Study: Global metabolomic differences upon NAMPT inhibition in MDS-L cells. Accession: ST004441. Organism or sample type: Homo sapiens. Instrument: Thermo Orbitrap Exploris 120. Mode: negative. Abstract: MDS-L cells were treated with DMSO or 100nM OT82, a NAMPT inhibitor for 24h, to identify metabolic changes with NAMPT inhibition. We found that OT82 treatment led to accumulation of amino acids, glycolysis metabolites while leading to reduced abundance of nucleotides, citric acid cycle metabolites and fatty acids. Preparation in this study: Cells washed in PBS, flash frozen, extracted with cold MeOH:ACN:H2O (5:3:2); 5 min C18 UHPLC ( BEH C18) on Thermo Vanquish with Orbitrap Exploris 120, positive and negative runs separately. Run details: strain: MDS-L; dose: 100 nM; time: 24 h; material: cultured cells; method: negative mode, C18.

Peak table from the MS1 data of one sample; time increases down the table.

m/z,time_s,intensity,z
383.171,107,5.4e4,-
207.066,107,3.5e4,-
459.187,107,3.0e4,-
371.135,107,2.8e4,-
397.150,107,2.7e4,-
415.095,107,3.8e5,1
403.197,107,2.9e5,-
159.103,107,2.9e5,-
401.079,107,2.6e5,-
165.056,107,1.4e5,-
157.087,107,1.3e5,-
255.124,107,9.8e4,-
365.118,107,9.3e4,-
417.074,107,8.8e4,-
391.050,107,8.1e4,-
176.950,107,6.4e4,-
369.192,107,6.4e4,-
130.965,107,4.8e4,-
455.192,107,4.0e4,-
293.107,107,3.3e4,-
411.166,107,2.9e4,-
203.056,107,2.8e4,-
323.150,107,2.8e4,-
295.120,107,2.8e4,-
275.150,107,2.6e5,-
573.177,107,1.5e5,-
249.032,107,6.6e4,-
251.969,107,5.6e4,-
231.160,107,5.5e4,-
427.197,107,4.5e4,-
355.140,107,4.4e4,-
457.208,107,4.1e4,-
94.030,107,4.0e4,-
342.088,107,3.9e4,-
471.224,107,3.7e4,-
174.122,107,3.5e4,-
137.036,107,3.5e4,-
134.895,107,3.3e4,-
499.219,107,3.3e4,-
441.177,107,2.5e4,-
285.182,108,1.8e5,-
271.166,108,1.7e5,-
261.138,108,8.2e4,-
244.985,108,5.9e4,-
531.245,108,5.4e4,-
411.202,108,5.0e4,-
311.127,108,4.5e4,-
425.182,108,3.8e4,-
455.229,108,3.2e4,-
381.155,108,3.1e4,-
473.239,108,3.0e4,-
257.139,108,3.6e5,1
236.096,108,2.8e5,-
269.140,108,1.3e5,-
385.050,108,8.9e4,-
211.097,108,6.9e4,-
262.976,108,6.1e4,-
413.218,108,5.8e4,-
359.207,108,5.5e4,-
193.090,108,5.4e4,-
397.187,108,5.3e4,-
205.072,108,5.2e4,-
197.021,108,5.1e4,-
443.229,108,4.4e4,-
203.129,108,3.2e4,-
469.208,108,2.7e4,-
301.166,108,2.9e5,1
374.221,108,2.2e5,-
273.134,108,2.0e5,-
355.110,108,2.0e5,-
319.133,108,1.4e5,-
283.155,108,1.2e5,-
247.072,108,1.1e5,-
285.171,108,1.1e5,-
323.090,108,1.0e5,-
381.132,108,9.3e4,-
483.152,108,8.6e4,-
401.240,108,7.2e4,-
71.014,108,7.2e4,-
398.266,108,7.0e4,-
277.123,108,7.0e4,-
382.129,108,6.4e4,-
237.113,108,6.2e4,-
413.182,108,5.9e4,-
357.107,108,5.7e4,-
168.103,108,5.6e4,-
337.106,108,5.3e4,-
287.186,108,5.1e4,-
325.087,108,4.7e4,-
441.213,108,4.2e4,-
545.260,108,3.8e4,-
381.192,108,3.7e4,-
277.129,108,3.6e4,-
209.155,108,3.6e4,-
249.078,108,3.6e5,2
173.118,108,3.0e5,-
245.139,108,2.5e5,-
287.114,108,2.3e5,1
519.149,108,1.2e5,-
201.077,108,1.2e5,-
384.250,108,6.8e4,-
385.223,108,3.7e4,-
145.027,108,3.6e4,-
367.176,108,3.5e4,-
408.151,108,3.0e4,-
237.077,108,2.6e4,-
268.983,109,2.3e5,-
312.973,109,1.4e5,-
162.046,109,1.2e5,-
514.325,109,1.1e5,-
511.350,109,9.8e4,-
113.024,109,9.4e4,-
569.265,109,7.2e4,-
193.087,109,6.9e4,-
231.064,109,5.1e4,-
383.208,109,4.3e4,-
600.390,109,4.2e4,-
209.118,109,4.2e4,-
169.051,109,3.6e4,-
217.048,109,3.6e4,-
273.127,109,3.7e5,2
487.306,109,3.0e5,1
301.121,109,1.2e5,-
297.171,109,7.7e4,-
258.171,109,6.9e4,-
333.119,109,6.7e4,-
269.085,109,6.0e4,-
301.202,109,5.9e4,-
207.103,109,5.6e4,-
217.072,109,4.5e4,-
559.276,109,3.3e4,-
115.076,109,3.4e5,-
345.155,109,3.0e5,1
87.009,109,2.3e5,-
279.127,109,2.0e5,-
389.182,109,1.9e5,-
259.119,109,1.1e5,-
180.056,109,1.1e5,-
262.096,109,9.3e4,-
347.135,109,8.1e4,-
498.289,109,7.9e4,-
448.307,109,7.8e4,-
318.128,109,7.0e4,-
163.025,109,6.5e4,-
245.176,109,5.9e4,-
213.077,109,5.6e4,-
235.101,109,5.5e4,-
207.051,109,5.5e4,-
195.066,109,5.4e4,-
219.088,109,5.3e4,-
143.035,109,4.8e4,-
295.155,109,4.3e4,-
369.132,109,4.1e4,-
325.129,109,3.7e4,-
303.145,110,2.1e5,-
227.129,110,2.0e5,-
89.024,110,1.8e5,-
333.156,110,1.4e5,-
289.129,110,1.3e5,-
319.140,110,1.3e5,-
389.218,110,1.2e5,-
267.124,110,1.1e5,-
211.061,110,9.4e4,-
157.069,110,9.4e4,-
391.197,110,8.9e4,-
363.060,110,7.7e4,-
181.087,110,6.9e4,-
392.156,110,5.1e4,-
313.202,110,4.7e4,-
339.181,110,4.5e4,-
355.213,110,3.7e4,-
395.148,110,3.6e4,-
257.103,110,3.6e5,-
375.166,110,1.7e5,-
249.153,110,1.3e5,-
275.114,110,7.1e4,-
325.166,110,6.6e4,-
351.121,110,5.7e4,-
223.064,110,5.6e4,-
297.098,110,5.4e4,-
227.041,110,4.0e4,-
247.119,110,3.6e4,-
365.137,110,2.3e5,-
175.080,110,1.6e5,-
255.160,110,1.1e5,-
329.124,110,1.0e5,-
359.135,110,9.9e4,-
269.103,110,8.9e4,-
267.160,110,8.8e4,-
197.118,110,7.2e4,-
325.148,110,6.6e4,-
367.134,110,5.8e4,-
345.119,110,5.0e4,-
415.234,110,4.9e4,-
117.056,110,4.4e4,-
573.292,110,4.4e4,-
289.093,110,3.6e4,-
461.239,110,3.5e4,-
317.124,110,3.9e5,-
283.111,110,2.1e5,-
303.051,110,1.5e5,-
307.095,110,1.3e5,-
271.155,110,1.3e5,-
343.176,110,1.2e5,-
377.182,110,1.2e5,-
363.166,110,1.2e5,-
355.029,110,1.1e5,-
587.307,110,1.1e5,-
381.047,110,1.1e5,-
343.125,110,1.0e5,-
93.001,110,9.6e4,-
303.109,110,9.3e4,-
321.111,110,8.7e4,-
124.040,110,8.6e4,-
303.181,110,8.5e4,-
367.032,110,8.4e4,-
305.124,110,8.0e4,-
209.082,110,7.6e4,-
449.150,110,6.9e4,-
377.076,110,6.6e4,-
427.219,110,6.1e4,-
357.014,110,5.7e4,-
157.051,110,5.3e4,-
282.083,110,4.6e4,-
313.148,110,4.6e4,-
309.092,110,4.5e4,-
109.041,110,4.2e4,-
342.001,110,4.1e4,-
427.234,110,3.9e4,-
185.082,111,3.0e5,-
265.142,111,1.1e5,-
433.208,111,8.7e4,-
263.060,111,6.3e4,-
261.098,111,4.8e4,-
259.082,111,4.4e4,-
137.036,111,3.7e4,-
482.261,111,3.9e5,1
321.081,111,2.8e5,-
241.108,111,2.5e5,-
175.062,111,2.1e5,-
267.073,111,1.8e5,-
281.088,111,1.8e5,-
377.022,111,1.7e5,-
403.234,111,1.5e5,-
394.976,111,1.1e5,-
227.093,111,9.8e4,-
225.150,111,9.4e4,-
195.103,111,8.6e4,-
199.098,111,7.8e4,-
333.111,111,7.3e4,-
403.161,111,7.3e4,-
223.101,111,6.9e4,-
315.109,111,6.8e4,-
272.122,111,6.5e4,-
167.071,111,6.1e4,-
342.101,111,5.5e4,-
258.106,111,5.5e4,-
223.098,111,5.0e4,-
349.106,111,4.8e4,-
437.195,111,4.7e4,-
357.228,111,4.3e4,-
406.135,111,4.2e4,-
310.164,111,3.9e5,-
387.202,111,3.5e5,1
300.043,111,2.9e5,-
276.058,111,2.9e5,-
324.179,111,2.9e5,-
297.134,111,2.7e5,-
353.032,111,2.4e5,-
201.113,111,2.1e5,-
264.158,111,2.0e5,-
209.155,111,1.5e5,-
315.137,111,1.5e5,-
353.137,111,1.5e5,-
146.025,111,1.3e5,-
307.065,111,1.2e5,-
327.164,111,1.2e5,-
300.135,111,1.2e5,-
339.164,111,1.0e5,-
222.067,111,1.0e5,-
163.076,111,8.7e4,-
319.176,111,8.4e4,-
251.129,111,7.6e4,-
118.016,111,5.0e4,-
142.051,111,4.8e4,-
393.132,111,4.8e4,-
261.153,111,4.7e4,-
437.159,111,4.2e4,-
423.006,111,4.0e4,-
259.155,111,2.9e5,-
302.073,111,2.7e5,-
339.003,111,2.5e5,-
423.179,111,1.4e5,-
273.171,111,1.3e5,-
401.218,111,1.0e5,-
293.080,111,1.0e5,-
355.018,111,1.0e5,-
445.208,111,9.6e4,-
389.145,111,8.9e4,-
380.051,111,8.3e4,-
302.132,111,8.1e4,-
493.230,111,7.8e4,-
361.150,111,7.7e4,-
459.260,111,6.7e4,-
237.117,111,6.6e4,-
197.082,111,6.6e4,-
311.113,111,5.8e4,-
76.969,111,5.7e4,-
259.191,111,5.5e4,-
183.066,111,5.3e4,-
335.127,111,4.9e4,-
129.019,111,4.4e4,-
389.068,111,4.3e4,-
309.134,111,3.6e4,-
343.140,112,3.0e5,1
278.051,112,1.9e5,-
601.323,112,1.3e5,-
329.197,112,1.3e5,-
305.161,112,1.3e5,-
356.016,112,1.2e5,-
135.045,112,9.2e4,-
146.035,112,6.6e4,-
360.066,112,6.5e4,-
225.077,112,5.5e4,-
423.143,112,5.3e4,-
279.160,112,4.4e4,-
241.144,112,2.7e5,1
320.190,112,1.5e5,-
445.245,112,1.5e5,-
379.117,112,1.1e5,-
119.035,112,8.0e4,-
572.211,112,6.1e4,-
291.145,112,5.4e4,-
409.163,112,5.3e4,-
137.061,112,4.5e4,-
141.056,112,4.5e4,-
162.056,112,4.4e4,-
287.080,112,3.8e5,-
199.134,112,2.9e5,-
331.176,112,1.9e5,-
177.092,112,1.1e5,-
321.156,112,8.9e4,-
487.255,112,6.7e4,-
417.228,112,4.7e4,-
403.084,112,4.3e4,-
111.009,112,4.0e4,-
475.255,112,4.0e4,-
121.030,112,2.6e5,-
357.155,112,2.0e5,-
375.202,112,1.7e5,-
279.048,112,1.4e5,-
283.119,112,1.4e5,-
401.182,112,1.3e5,1
297.065,112,9.0e4,-
338.060,112,9.0e4,-
327.218,112,7.4e4,-
295.137,112,6.7e4,-
411.179,112,6.7e4,-
131.035,112,6.6e4,-
325.202,112,6.4e4,-
157.051,112,5.6e4,-
353.161,112,5.3e4,-
421.163,112,4.5e4,-
405.177,112,4.4e4,-
171.028,112,4.4e4,-
481.221,112,4.2e4,-
179.071,112,3.5e4,-
257.176,113,3.4e5,-
317.197,113,2.4e5,1
341.179,113,1.3e5,-
211.134,113,6.9e4,-
118.970,113,6.3e4,-
111.045,113,5.6e4,-
375.130,113,4.7e4,-
353.173,113,4.1e4,-
237.973,113,3.1e4,-
343.213,113,2.0e5,-
287.056,113,1.4e5,-
99.045,113,1.1e5,-
283.137,113,1.0e5,-
141.092,113,6.6e4,-
201.906,113,4.1e4,-
247.155,113,4.0e4,-
102.957,113,2.0e5,-
256.192,113,1.5e5,-
317.067,113,1.2e5,-
476.979,113,1.1e5,-
113.061,113,9.4e4,-
392.977,113,9.3e4,-
151.040,113,9.0e4,-
145.051,113,7.3e4,-
287.223,113,7.1e4,-
554.346,113,6.7e4,-
129.976,113,6.4e4,-
174.887,113,5.9e4,-
503.286,113,5.2e4,-
151.076,113,4.4e4,-
358.159,113,4.2e4,-
195.066,113,3.7e4,-
329.233,114,3.3e5,1
